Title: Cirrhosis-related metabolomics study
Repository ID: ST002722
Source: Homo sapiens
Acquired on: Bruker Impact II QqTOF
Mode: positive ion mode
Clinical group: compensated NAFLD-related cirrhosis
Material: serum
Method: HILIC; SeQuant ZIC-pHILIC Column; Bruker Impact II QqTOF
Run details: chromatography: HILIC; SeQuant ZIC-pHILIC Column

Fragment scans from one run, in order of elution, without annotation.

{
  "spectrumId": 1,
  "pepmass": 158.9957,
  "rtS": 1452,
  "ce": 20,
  "ms2": [[98.9764, 100.0]]
}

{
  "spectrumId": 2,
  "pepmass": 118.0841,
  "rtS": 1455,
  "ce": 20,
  "ms2": [[118.0861, 100.0]]
}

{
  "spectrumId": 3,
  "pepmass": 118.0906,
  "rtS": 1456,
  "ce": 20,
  "ms2": [[118.0865, 100.0]]
}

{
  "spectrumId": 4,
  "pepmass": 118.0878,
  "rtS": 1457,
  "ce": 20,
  "ms2": [[118.0853, 100.0]]
}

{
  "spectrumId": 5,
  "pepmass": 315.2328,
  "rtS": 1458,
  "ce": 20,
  "ms2": [[315.2347, 100.0]]
}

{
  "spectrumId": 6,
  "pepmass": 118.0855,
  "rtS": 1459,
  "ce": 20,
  "ms2": [[118.0858, 100.0]]
}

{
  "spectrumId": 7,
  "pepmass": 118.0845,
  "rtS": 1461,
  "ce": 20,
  "ms2": [[118.0868, 100.0]]
}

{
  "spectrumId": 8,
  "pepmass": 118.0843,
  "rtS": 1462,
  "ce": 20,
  "ms2": [[118.0858, 100.0]]
}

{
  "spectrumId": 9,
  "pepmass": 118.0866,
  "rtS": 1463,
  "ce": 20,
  "ms2": [[118.0857, 100.0]]
}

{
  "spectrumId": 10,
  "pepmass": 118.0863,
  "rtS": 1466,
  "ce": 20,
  "ms2": [[118.0864, 100.0]]
}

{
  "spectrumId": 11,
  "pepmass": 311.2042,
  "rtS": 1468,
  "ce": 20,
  "ms2": [[311.2047, 100.0]]
}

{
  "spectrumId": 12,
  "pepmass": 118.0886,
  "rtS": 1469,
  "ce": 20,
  "ms2": [[118.0851, 100.0]]
}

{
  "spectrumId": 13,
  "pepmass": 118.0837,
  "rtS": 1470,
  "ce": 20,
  "ms2": [[118.0857, 100.0]]
}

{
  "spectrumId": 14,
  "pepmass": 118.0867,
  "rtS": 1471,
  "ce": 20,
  "ms2": [[118.0867, 100.0]]
}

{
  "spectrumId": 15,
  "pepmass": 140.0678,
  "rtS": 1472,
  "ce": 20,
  "ms2": [[83.0217, 100.0]]
}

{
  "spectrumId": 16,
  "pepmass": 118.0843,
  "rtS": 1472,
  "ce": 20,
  "ms2": [[118.0863, 100.0]]
}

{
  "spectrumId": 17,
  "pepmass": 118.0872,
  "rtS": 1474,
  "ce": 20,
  "ms2": [[118.0860, 100.0]]
}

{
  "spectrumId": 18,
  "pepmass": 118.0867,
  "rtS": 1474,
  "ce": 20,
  "ms2": [[118.0858, 100.0]]
}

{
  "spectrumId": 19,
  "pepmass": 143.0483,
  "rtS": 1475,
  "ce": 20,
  "ms2": [[83.0219, 100.0]]
}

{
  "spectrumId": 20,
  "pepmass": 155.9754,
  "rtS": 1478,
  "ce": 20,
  "ms2": [[98.9760, 100.0]]
}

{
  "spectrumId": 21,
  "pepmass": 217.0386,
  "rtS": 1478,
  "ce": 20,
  "ms2": [[98.9761, 100.0], [116.9853, 43.3]]
}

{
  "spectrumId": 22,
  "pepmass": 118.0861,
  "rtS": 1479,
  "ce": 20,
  "ms2": [[118.0855, 100.0]]
}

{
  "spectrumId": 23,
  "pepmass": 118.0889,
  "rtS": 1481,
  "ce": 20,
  "ms2": [[118.0862, 100.0]]
}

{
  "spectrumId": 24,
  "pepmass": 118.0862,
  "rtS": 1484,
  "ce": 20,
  "ms2": [[118.0855, 100.0]]
}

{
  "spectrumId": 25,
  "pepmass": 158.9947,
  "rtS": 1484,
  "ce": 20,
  "ms2": [[98.9759, 100.0]]
}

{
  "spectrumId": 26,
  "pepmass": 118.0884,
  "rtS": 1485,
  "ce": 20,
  "ms2": [[118.0865, 100.0]]
}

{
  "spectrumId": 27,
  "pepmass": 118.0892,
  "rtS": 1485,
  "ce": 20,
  "ms2": [[118.0873, 100.0]]
}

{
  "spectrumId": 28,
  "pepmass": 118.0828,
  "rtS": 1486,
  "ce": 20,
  "ms2": [[118.0859, 100.0]]
}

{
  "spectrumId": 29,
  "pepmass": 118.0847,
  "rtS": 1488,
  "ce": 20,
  "ms2": [[118.0858, 100.0]]
}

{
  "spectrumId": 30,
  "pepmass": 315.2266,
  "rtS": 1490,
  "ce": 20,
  "ms2": [[315.2354, 100.0]]
}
